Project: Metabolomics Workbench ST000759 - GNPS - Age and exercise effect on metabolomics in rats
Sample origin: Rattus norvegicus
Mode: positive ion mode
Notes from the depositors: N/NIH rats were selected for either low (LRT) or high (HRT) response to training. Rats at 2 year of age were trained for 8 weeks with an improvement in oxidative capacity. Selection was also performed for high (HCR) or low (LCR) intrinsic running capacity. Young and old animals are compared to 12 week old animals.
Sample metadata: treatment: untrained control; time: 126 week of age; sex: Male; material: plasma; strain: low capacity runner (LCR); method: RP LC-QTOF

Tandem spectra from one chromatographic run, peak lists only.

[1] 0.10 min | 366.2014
strong (>30%): 88.113 279.094 366.202
medium (5-30%): 201.046 223.103
weak (<5%): 84.082 127.085 149.023 239.143 282.186 306.156 321.927 324.154 349.294

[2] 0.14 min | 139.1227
strong (>30%): 97.072
medium (5-30%): 56.049 97.036 121.035
weak (<5%): 66.033 78.096 78.945 93.039 96.066 109.073 121.086 122.084 123.086 123.095

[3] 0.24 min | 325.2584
strong (>30%): 88.109 325.263
medium (5-30%): 84.077 127.082 180.167 181.053 204.928 208.161 220.960 223.098 224.101 238.145 283.165 307.161 308.242
weak (<5%): 144.915 182.047 205.007 224.128 242.166 242.182 264.937 264.950 264.980 265.020 266.167 267.137 280.081

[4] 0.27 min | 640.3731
strong (>30%): 89.057 133.080 177.103 627.325 627.579 627.833 631.581 631.835 632.090 635.841 636.092 636.342
medium (5-30%): 124.995 175.090 221.127 239.136 283.168 327.192 459.255 503.286 525.266 539.219 569.263 613.317 623.068 633.357 633.735 635.012

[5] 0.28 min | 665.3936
strong (>30%): 89.060 133.086 177.111 371.225 459.284 655.178 655.377 658.387 658.579 658.784 661.789 661.991 662.192 662.742 665.396
medium (5-30%): 221.135 327.196 503.298 547.341 567.286 611.301 651.774 651.973 654.975 656.867 659.705 661.375 662.390

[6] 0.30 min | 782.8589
strong (>30%): 774.462
medium (5-30%): 89.061 133.086 177.112 221.138 283.175 327.202 371.227 415.253 459.280 503.306 765.447 765.948 771.451 773.960 777.127 777.469
weak (<5%): 239.149 331.176 375.201 419.226 432.280 463.255 520.333 547.330 551.305 564.358 780.473

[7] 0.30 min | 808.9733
strong (>30%): 782.473 808.976
medium (5-30%): 89.060 133.085 177.113 327.198 371.223 459.282 765.447 773.960 796.199 796.450 800.457 800.706 804.712 804.962
weak (<5%): 221.141 239.146 283.173 375.202 415.252 419.228 520.334 591.363 779.979 782.973 803.136 805.480

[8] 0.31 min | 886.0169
strong (>30%): 133.086 177.111 327.202 371.228 415.256 432.281 459.282 476.308 503.307 520.339 564.362 608.385 880.196 880.531
medium (5-30%): 89.060 221.138 283.176 344.230 353.219 388.254 504.308 547.328 591.364 652.420 874.514 874.856 877.507 882.012

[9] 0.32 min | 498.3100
strong (>30%): 89.057 133.080 177.104 481.265 486.940
medium (5-30%): 87.041 155.062 175.088 195.114 221.129 239.138 243.112 283.163 287.138 327.188 331.162 371.210 375.185 415.237 419.209 459.261 463.236 487.275 492.948
weak (<5%): 137.055 199.088 265.155 476.289

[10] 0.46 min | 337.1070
strong (>30%): 337.108
medium (5-30%): 238.914 255.060 279.098 319.195
weak (<5%): 59.066 80.950 95.087 96.924 104.994 112.896 136.941 138.941 152.059 211.153 221.062 239.157 254.146 254.163 273.227 277.063 277.094 277.112 277.146 278.950 292.916 295.216 319.247

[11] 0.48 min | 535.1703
strong (>30%): 453.168 535.167
weak (<5%): 437.195 523.622 529.629

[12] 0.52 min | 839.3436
strong (>30%): 425.138 453.168
medium (5-30%): 839.343

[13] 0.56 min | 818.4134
strong (>30%): 415.213 432.240
medium (5-30%): 119.086 281.139 387.182 404.208 818.416
weak (<5%): 135.081

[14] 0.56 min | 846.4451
strong (>30%): 415.212 432.238
medium (5-30%): 119.086 135.081 281.139 846.444
weak (<5%): 295.119 397.202

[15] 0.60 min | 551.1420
strong (>30%): 453.169
medium (5-30%): 551.137
weak (<5%): 431.249 491.134 491.269

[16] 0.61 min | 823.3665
strong (>30%): 437.195 823.377
medium (5-30%): 409.163
weak (<5%): 453.171

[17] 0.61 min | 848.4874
strong (>30%): 415.214 416.218 417.221 432.240 433.244 434.247
medium (5-30%): 119.086 120.089 281.140
weak (<5%): 135.081 282.142

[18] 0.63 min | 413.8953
strong (>30%): 88.111 129.057 133.065 320.916 396.917 396.935
medium (5-30%): 98.984 134.067 208.959 210.940 210.950 279.124 279.136 280.143 318.924

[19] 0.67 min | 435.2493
strong (>30%): 418.222
medium (5-30%): 119.085 120.089 121.092 135.080 136.084 435.249
weak (<5%): 107.085 137.086 229.004 283.145 284.147 417.218

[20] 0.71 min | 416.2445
strong (>30%): 119.086 120.089
medium (5-30%): 135.081 136.084
weak (<5%): 91.055 107.086 108.089 117.070 133.065 281.139 282.142 398.205

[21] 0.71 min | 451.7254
strong (>30%): 434.884
medium (5-30%): 98.984 210.950 320.919 322.917 324.915
weak (<5%): 208.952 212.947

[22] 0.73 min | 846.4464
strong (>30%): 415.212 432.239
medium (5-30%): 119.086 281.139 846.444
weak (<5%): 135.081 295.118 397.202

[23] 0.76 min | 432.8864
strong (>30%): 119.086 135.081 415.214 416.218 432.888
medium (5-30%): 98.985 107.087 120.089 133.065 208.954 210.951 281.140 282.144 320.923 322.919
weak (<5%): 91.055 129.055 136.084 147.065 295.120 397.202

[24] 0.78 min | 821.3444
strong (>30%): 453.170
medium (5-30%): 407.141 407.184 437.197

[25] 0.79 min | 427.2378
strong (>30%): 427.238
medium (5-30%): 59.063
weak (<5%): 100.112 133.089 177.104 262.977 344.978 367.123 382.284 409.264 409.313 409.904 410.289 410.325 412.252

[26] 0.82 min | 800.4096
strong (>30%): 369.183 386.212 415.213
medium (5-30%): 119.086 281.141 313.123 432.241 800.421
weak (<5%): 135.081 397.202

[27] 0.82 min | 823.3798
strong (>30%): 409.170 437.195 823.379
medium (5-30%): 407.184 408.190 438.200 439.202 453.167 454.173 455.171
weak (<5%): 409.258

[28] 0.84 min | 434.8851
strong (>30%): 434.885
medium (5-30%): 98.985 119.085 120.089 208.955 210.951 212.947 320.920 322.918 374.987 417.219 418.224
weak (<5%): 74.999 100.992 107.090 133.063 133.071 134.065 135.076 136.085 137.085 183.038 282.138 283.154 314.920 321.140 324.913 375.181

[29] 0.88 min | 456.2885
strong (>30%): 88.114 456.285
weak (<5%): 59.063 60.083 119.085 156.137 263.130 344.949 375.327 403.311 403.334 421.332 421.358 438.873 439.324

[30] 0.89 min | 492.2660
strong (>30%): 88.113 492.262
medium (5-30%): 184.073 363.174 419.226 475.221 475.287
weak (<5%): 59.060 59.066 60.069 104.107 119.086 165.031 251.045 307.105 346.024 353.187 353.205 431.880 439.309 439.325 447.211 457.374 474.302 475.246 475.267 475.311

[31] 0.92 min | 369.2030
strong (>30%): 133.066 145.101 173.096 219.103 313.118
medium (5-30%): 83.051 117.074 119.089 157.099 158.072 171.116 173.135 183.108 193.062 194.067 197.127 201.127 219.140 257.058 277.086 278.092 334.283 351.279 351.322 352.171 352.279
weak (<5%): 88.113 277.103

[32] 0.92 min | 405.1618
strong (>30%): 349.098 405.164
medium (5-30%): 133.066 175.014 293.035 337.185 388.192
weak (<5%): 105.069 106.073 108.088 134.068 135.066 159.117 175.134 187.113 227.044 233.118 241.020 253.136 256.962 262.998 323.014 332.135 344.982 345.246 360.994 387.788 396.302

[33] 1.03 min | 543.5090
strong (>30%): 184.073 272.260 525.320
medium (5-30%): 104.107 185.076 456.289 543.514
weak (<5%): 86.096 105.111 124.999

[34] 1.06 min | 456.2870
strong (>30%): 456.287
medium (5-30%): 59.063 88.112 156.138
weak (<5%): 60.067 60.083 98.098 119.087 138.127 199.105 261.111 263.130 322.194 337.214 396.160 396.249 397.200 397.217 398.245 439.229 439.318 439.348

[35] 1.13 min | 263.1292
strong (>30%): 82.999 101.009 143.055 203.074 203.112 263.128
medium (5-30%): 69.033 79.056 104.993 119.084 133.060 133.098 143.020 161.131 180.983 245.231
weak (<5%): 91.056 95.048 105.067 113.061 129.054 135.080 137.100 199.104 203.039 204.976 221.109 245.190

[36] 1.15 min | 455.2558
strong (>30%): 59.062 455.256
weak (<5%): 119.084 238.988 335.149 384.328 395.174 395.233

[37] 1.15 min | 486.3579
strong (>30%): 88.113 486.354
medium (5-30%): 399.258
weak (<5%): 100.114 119.084 133.061 133.089 208.102 387.172 387.192 415.372 441.226 451.303 469.259 469.360 469.377

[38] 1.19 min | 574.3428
strong (>30%): 279.160 574.348
medium (5-30%): 149.023 205.088 462.214 515.277
weak (<5%): 57.073 104.107 131.007 132.138 184.077 204.041 212.240 296.264 385.277 391.279 391.304 471.260 483.257 515.239 516.306 523.221 542.325 556.298 558.302 566.299 566.325 566.354

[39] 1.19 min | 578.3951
strong (>30%): 520.342
medium (5-30%): 184.073 502.328 578.393

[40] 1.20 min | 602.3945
strong (>30%): 544.342
medium (5-30%): 184.073 526.330 602.396
weak (<5%): 104.107

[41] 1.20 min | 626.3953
strong (>30%): 568.341
medium (5-30%): 184.073 550.331 626.395
weak (<5%): 104.107

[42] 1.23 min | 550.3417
strong (>30%): 550.346
medium (5-30%): 491.278 533.257
weak (<5%): 86.099 104.107 119.088 129.055 131.013 161.019 184.073 319.203 353.186 361.280 367.285 413.174 447.258 477.221 483.254 532.295 533.299 542.327

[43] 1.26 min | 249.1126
strong (>30%): 133.065 249.115
medium (5-30%): 105.072 107.086
weak (<5%): 69.034 79.052 99.051 103.057 143.086 151.075 166.134 231.111 234.138

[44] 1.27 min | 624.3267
strong (>30%): 483.249 542.321 624.324
medium (5-30%): 104.108 461.206 503.196 564.312 566.324
weak (<5%): 146.982 203.005 507.241 562.268 564.232 594.289 594.327

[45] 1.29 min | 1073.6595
strong (>30%): 542.323 1061.651 1073.653
medium (5-30%): 520.341 566.327 1039.686
weak (<5%): 104.109 483.230 483.245 483.262 507.254 543.328 544.342 558.292 567.334 569.348 582.305 592.304 592.345 1015.675 1039.642 1039.742 1059.620 1061.729

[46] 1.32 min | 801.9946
strong (>30%): 542.322
medium (5-30%): 483.250 520.344 801.988
weak (<5%): 518.321 544.347 566.323

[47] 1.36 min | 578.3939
strong (>30%): 520.341
medium (5-30%): 184.073 502.331 578.396
weak (<5%): 104.107

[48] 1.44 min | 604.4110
strong (>30%): 546.357
medium (5-30%): 184.072 528.346 604.409
weak (<5%): 519.327

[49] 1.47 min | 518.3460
strong (>30%): 459.250
medium (5-30%): 104.108 146.983 313.276
weak (<5%): 86.098

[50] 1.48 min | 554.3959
strong (>30%): 496.342
medium (5-30%): 184.074 478.331 554.395
weak (<5%): 104.108

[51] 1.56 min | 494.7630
strong (>30%): 184.074 431.181 432.170 435.186 478.320
medium (5-30%): 88.115 165.026 435.168 463.748 477.209
